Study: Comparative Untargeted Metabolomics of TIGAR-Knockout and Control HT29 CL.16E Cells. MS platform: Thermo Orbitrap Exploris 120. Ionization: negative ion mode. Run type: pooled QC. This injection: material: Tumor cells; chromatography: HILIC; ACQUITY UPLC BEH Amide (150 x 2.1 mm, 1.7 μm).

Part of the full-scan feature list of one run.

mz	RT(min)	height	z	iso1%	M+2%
746.3398	1.81	1.3e5	-	-	-
984.6719	1.81	1.3e5	-	-	-
501.6526	1.81	1.1e5	-	-	-
906.2561	1.82	1.8e5	-	-	-
889.0124	1.82	1.2e5	-	-	-
755.5024	1.82	1.2e5	-	-	-
804.0015	1.82	1.9e5	-	-	-
910.6740	1.82	1.3e5	-	-	-
929.3347	1.83	1.2e5	-	-	-
782.0060	1.83	1.1e5	-	-	-
872.4731	1.83	1.5e5	-	-	-
895.4998	1.83	1.4e5	-	-	-
1018.6764	1.83	1.2e5	-	-	-
942.7623	1.83	1.1e5	-	-	-
869.3470	1.84	1.3e5	-	-	-
817.6750	1.85	1.2e5	-	-	-
884.4287	1.85	1.2e5	-	-	-
891.2541	1.85	1.2e5	-	-	-
516.9909	1.85	1.1e5	-	-	-
461.9901	1.85	1.1e5	-	-	-
787.6649	1.85	1.1e5	-	-	-
604.3312	1.85	1.1e5	-	-	-
730.5021	1.85	1.6e5	-	-	-
865.5059	1.85	1.5e5	-	-	-
879.2562	1.85	1.4e5	-	-	-
840.7438	1.85	1.4e5	-	-	-
918.7546	1.85	1.3e5	-	-	-
879.5229	1.86	2.2e5	-	-	-
963.0108	1.86	1.8e5	-	-	-
518.6551	1.86	1.4e5	-	-	-
843.4483	1.86	1.4e5	-	-	-
818.3405	1.86	1.3e5	-	-	-
537.2680	1.86	1.1e5	-	-	-
610.2319	1.86	2.1e5	-	-	-
813.5026	1.86	1.8e5	-	-	-
838.4320	1.86	1.2e5	-	-	-
875.7611	1.86	1.2e5	-	-	-
948.2490	1.87	1.4e5	-	-	-
781.0081	1.87	1.2e5	-	-	-
785.3300	1.87	1.1e5	-	-	-
554.6559	1.87	1.4e5	-	-	-
865.0060	1.87	1.4e5	-	-	-
602.2058	1.87	1.2e5	-	-	-
758.4995	1.88	1.9e5	-	-	-
1031.0193	1.88	1.3e5	-	-	-
893.7463	1.88	1.3e5	-	-	-
852.7530	1.89	1.4e5	-	-	-
915.5130	1.89	1.4e5	-	-	-
946.3339	1.89	1.2e5	-	-	-
941.0152	1.89	1.1e5	-	-	-
1034.6757	1.89	1.1e5	-	-	-
822.3368	1.89	1.1e5	-	-	-
750.5208	1.89	5.3e5	-	-	-
943.2610	1.89	2.4e5	-	-	-
406.3087	1.89	2.1e5	-	-	-
445.9868	1.89	1.8e5	-	-	-
908.4466	1.89	1.4e5	-	-	-
1035.6784	1.89	1.4e5	-	-	-
441.2521	1.89	1.2e5	-	-	-
926.0093	1.89	1.1e5	-	-	-
733.4997	1.90	1.4e5	-	-	-
623.3296	1.90	1.3e5	-	-	-
771.7514	1.90	1.2e5	-	-	-
729.0035	1.90	1.8e5	-	-	-
581.2945	1.90	1.5e5	-	-	-
1049.0194	1.90	1.3e5	-	-	-
479.9909	1.90	1.2e5	-	-	-
463.9872	1.90	1.1e5	-	-	-
817.6751	1.91	1.4e5	-	-	-
1031.6853	1.92	1.4e5	-	-	-
808.5462	1.92	2.7e5	1	50	-
864.0081	1.92	1.9e5	-	-	-
841.2427	1.92	1.4e5	-	-	-
694.3323	1.92	1.4e5	-	-	-
853.2513	1.92	1.3e5	-	-	-
905.0053	1.92	1.2e5	-	-	-
589.9922	1.92	1.2e5	-	-	-
769.7544	1.92	1.1e5	-	-	-
855.5008	1.93	1.7e5	-	-	-
755.5010	1.93	1.7e5	-	-	-
878.9922	1.93	1.4e5	-	-	-
643.6602	1.93	1.2e5	-	-	-
906.0083	1.93	1.3e5	-	-	-
782.0068	1.93	1.3e5	-	-	-
769.3307	1.93	1.3e5	-	-	-
732.6651	1.94	2.3e5	-	-	-
851.7549	1.94	2.1e5	-	-	-
876.5070	1.94	2.0e5	-	-	-
804.6669	1.94	1.7e5	-	-	-
863.5093	1.94	1.6e5	-	-	-
480.6567	1.94	1.6e5	-	-	-
781.5708	1.94	1.5e5	-	-	-
907.3434	1.94	1.4e5	-	-	-
527.2988	1.94	1.4e5	-	-	-
1017.0079	1.94	1.2e5	-	-	-
786.4892	1.95	1.2e5	-	-	-
877.6574	1.95	1.2e5	-	-	-
948.7476	1.95	1.9e5	-	-	-
404.1402	1.95	1.2e5	-	-	-
733.9958	1.95	1.1e5	-	-	-
